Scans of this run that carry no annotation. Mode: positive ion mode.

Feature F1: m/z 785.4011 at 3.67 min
785.401	100
132.083	46
387.203	40
573.286	34
288.137	29
213.121	23
399.203	11
201.122	10
574.280	10
260.144	10
783.331	7
545.304	6
601.638	6
389.211	6
782.842	6
783.444	6
137.057	6
243.108	5
455.170	5
411.233	5
342.186	5
388.205	5

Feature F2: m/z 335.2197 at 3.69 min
130.066	100
333.216	94
317.214	90
299.196	75
145.100	55
297.191	55
152.061	52
191.109	52
254.207	52
317.142	50
188.074	45
315.189	43
135.116	39
272.173	39
161.095	37
296.123	37
116.066	36
241.210	36
318.220	36
333.183	36
319.110	35
184.999	34

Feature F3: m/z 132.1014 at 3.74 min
132.103	100
86.095	72
87.101	15
119.016	9
90.906	7

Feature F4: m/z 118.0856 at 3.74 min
118.086	100
106.022	18

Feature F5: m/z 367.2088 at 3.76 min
367.206	100
365.185	47
365.226	22
348.087	14
147.117	14
231.104	14
338.142	13
354.851	12
144.107	11
287.133	10
148.103	10
166.082	10
346.082	10
365.121	10
163.075	9
295.148	9
315.159	9
252.091	9
299.212	9
303.209	9
120.079	9
345.078	9

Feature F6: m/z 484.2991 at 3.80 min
484.301	100
482.293	17
156.079	12
466.295	10
482.163	8
110.070	7
293.220	7
201.124	7
482.202	7
420.289	6
465.265	6
120.080	6
187.144	6
464.278	5
86.094	5
131.088	5
333.201	5
481.280	5
139.108	5
293.187	5
366.194	5
437.283	5

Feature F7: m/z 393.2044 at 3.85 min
132.082	100
213.121	98
387.207	55
321.672	47
355.118	46
391.193	41
288.142	35
287.144	35
373.121	30
159.089	27
376.202	24
373.147	23
271.095	21
116.067	21
129.055	21
260.141	19
313.105	19
133.106	18
217.059	18
391.247	18
191.180	18
202.107	18

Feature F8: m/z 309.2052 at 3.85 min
309.201	100
223.167	36
266.184	28
262.176	24
81.072	22
166.088	22
199.110	21
196.131	20
293.202	20
155.108	19
278.095	19
84.049	18
196.148	18
223.037	17
97.067	17
149.091	17
83.052	16
123.082	16
137.070	16
139.153	16
86.094	16
291.194	16

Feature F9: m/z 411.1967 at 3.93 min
291.122	100
235.060	62
409.157	46
177.053	42
375.180	35
375.247	35
283.055	33
409.309	32
409.264	32
147.115	29
309.127	28
275.130	27
251.092	27
376.247	27
171.092	26
127.097	26
271.169	26
409.213	26
292.117	24
359.068	24
325.067	22
393.162	22

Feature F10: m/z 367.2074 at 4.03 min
367.205	100
348.190	26
365.193	25
339.219	19
184.134	16
365.275	16
365.131	15
233.097	13
150.120	12
295.242	11
251.127	11
308.114	11
196.125	11
149.088	10
179.089	10
231.036	10
325.849	10
327.176	10
315.186	9
195.073	9
333.702	9
261.108	9

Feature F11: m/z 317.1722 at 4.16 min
274.047	100
302.038	75
299.162	41
303.052	40
228.149	38
315.200	38
299.191	35
191.075	33
297.111	33
313.177	33
131.088	30
308.059	27
119.077	26
301.137	26
193.123	26
252.042	25
317.175	24
151.094	23
235.157	23
257.169	23
265.179	23
146.024	22

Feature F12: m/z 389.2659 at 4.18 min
104.070	100
387.176	79
371.251	76
169.104	71
387.142	66
351.096	62
355.266	62
228.046	53
209.118	49
351.067	47
325.108	43
372.268	41
201.135	40
179.106	40
335.219	39
290.788	38
369.063	37
199.149	36
255.210	35
387.077	35
131.085	34
227.114	34

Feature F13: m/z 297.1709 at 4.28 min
297.171	100
125.082	46
225.141	31
124.076	29
285.163	24
136.081	22
295.149	22
278.198	20
277.175	19
162.090	18
126.088	17
210.065	16
243.082	15
125.001	14
128.085	14
295.118	14
266.130	13
283.141	13
293.793	13
155.072	13
217.057	13
257.070	12

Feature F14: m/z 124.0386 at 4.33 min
124.038	100
123.056	13
123.952	6
124.088	4

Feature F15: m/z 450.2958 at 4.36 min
450.298	100
448.278	19
156.076	14
404.297	11
430.265	10
236.171	10
136.061	10
448.235	7
323.115	7
442.672	7
406.321	7
407.315	7
137.061	6
403.746	6
351.212	6
404.915	6
432.319	6
143.082	6
332.197	6
140.071	6
364.782	6
137.043	6

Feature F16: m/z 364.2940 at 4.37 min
364.294	100
317.262	15
362.193	11
347.291	9
115.078	9
331.213	9
339.212	9
335.267	8
116.073	8
329.269	7
336.280	7
360.232	7
215.052	7
171.083	6
318.259	6
347.187	6
316.149	6
346.218	6
327.222	6
188.081	6
204.079	6
111.077	6

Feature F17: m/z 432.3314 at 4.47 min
432.331	100
118.086	55
430.184	14
430.246	13
302.083	13
189.113	13
201.130	11
204.101	10
213.159	10
430.320	10
316.178	10
139.042	10
271.204	10
120.068	9
86.100	9
245.119	9
424.221	9
414.502	9
247.175	8
346.206	8
401.272	8
186.138	8

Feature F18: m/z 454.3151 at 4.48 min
452.310	100
144.101	28
454.319	21
156.075	12
406.307	9
140.069	7
452.235	5
110.072	5
407.304	4
119.086	3
437.333	3
145.105	3
173.133	3
435.292	3
159.114	3
413.196	3
156.056	2
194.121	2
131.083	2
203.146	2
303.197	2
434.664	2

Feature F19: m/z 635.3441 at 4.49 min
635.345	100
387.189	96
589.308	63
465.226	49
466.224	38
591.315	37
464.216	33
388.195	31
511.263	26
343.165	25
512.268	20
337.117	19
467.233	19
358.146	18
590.315	15
211.120	15
421.236	13
592.317	13
633.314	13
510.250	13
632.422	12
223.125	12

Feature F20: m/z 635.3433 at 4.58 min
387.189	100
388.194	42
466.230	39
299.135	37
635.338	36
465.220	31
591.313	30
358.154	27
589.292	23
464.221	22
510.252	22
339.138	18
513.266	14
590.302	13
447.211	12
467.234	12
511.278	9
513.220	9
360.168	9
340.131	8
469.157	8
592.312	8

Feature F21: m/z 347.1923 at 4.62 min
347.191	100
257.162	86
331.187	28
303.159	27
302.161	27
229.158	26
293.195	25
155.115	23
247.145	23
301.153	21
169.098	20
233.121	19
246.134	19
271.112	18
159.111	16
270.154	16
345.242	16
120.080	16
225.103	15
241.137	15
245.128	15
340.162	14

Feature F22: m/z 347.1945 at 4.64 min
347.198	100
257.164	57
243.143	34
302.159	25
215.113	24
301.156	23
250.147	18
123.112	18
245.130	18
240.141	17
266.154	17
242.141	15
189.124	15
195.147	14
303.165	14
225.148	13
319.712	13
325.709	13
156.077	12
275.167	12
331.152	12
284.086	12

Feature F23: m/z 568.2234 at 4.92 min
545.208	100
527.197	58
411.220	53
429.228	36
447.241	24
546.209	23
528.201	22
412.225	17
393.213	16
509.182	10
465.252	9
547.203	9
430.232	8
491.172	7
448.251	6
394.218	6
529.199	5
543.182	5
355.269	4
466.258	4
525.318	4
510.186	3

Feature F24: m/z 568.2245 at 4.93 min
545.208	100
527.195	59
411.220	49
429.230	28
447.240	26
393.207	25
546.212	20
412.224	14
528.200	11
448.246	9
465.251	9
525.315	8
547.201	7
394.211	7
509.187	6
549.203	5
430.231	5
568.226	4
543.184	4
491.168	3
356.262	3
526.314	3

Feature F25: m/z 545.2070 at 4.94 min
545.208	100
429.302	62
527.199	56
543.340	39
411.216	35
412.226	33
430.301	33
528.193	30
409.185	28
542.289	27
430.233	27
184.070	25
216.072	24
509.192	23
393.211	22
411.297	22
301.233	21
543.298	21
373.271	20
410.178	20
173.135	20
299.173	20

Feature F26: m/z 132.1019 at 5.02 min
86.097	100
132.103	80

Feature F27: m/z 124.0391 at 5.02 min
124.040	100
80.051	5

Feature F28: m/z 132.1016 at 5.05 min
132.103	100
86.098	86
113.963	11
87.099	8
80.993	5
120.012	5
114.089	4

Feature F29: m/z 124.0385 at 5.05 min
124.039	100
123.053	15
124.085	12
123.116	4
123.089	4

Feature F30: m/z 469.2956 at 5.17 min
447.241	100
465.253	75
457.788	60
355.260	58
429.232	48
428.267	48
410.261	43
411.221	36
448.241	30
419.260	29
419.765	26
458.291	23
446.782	23
430.235	18
356.267	18
401.254	18
428.768	18
81.071	17
159.115	17
373.272	16
448.781	16
410.759	16

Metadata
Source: Mus musculus
Instrument: maXis
Treatment: normal chow diet
Material: feces
Strain: C57Bl/6
Time: 2 months
Extract: ethanol-water (9:1)
Method: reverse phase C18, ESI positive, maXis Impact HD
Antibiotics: none
Data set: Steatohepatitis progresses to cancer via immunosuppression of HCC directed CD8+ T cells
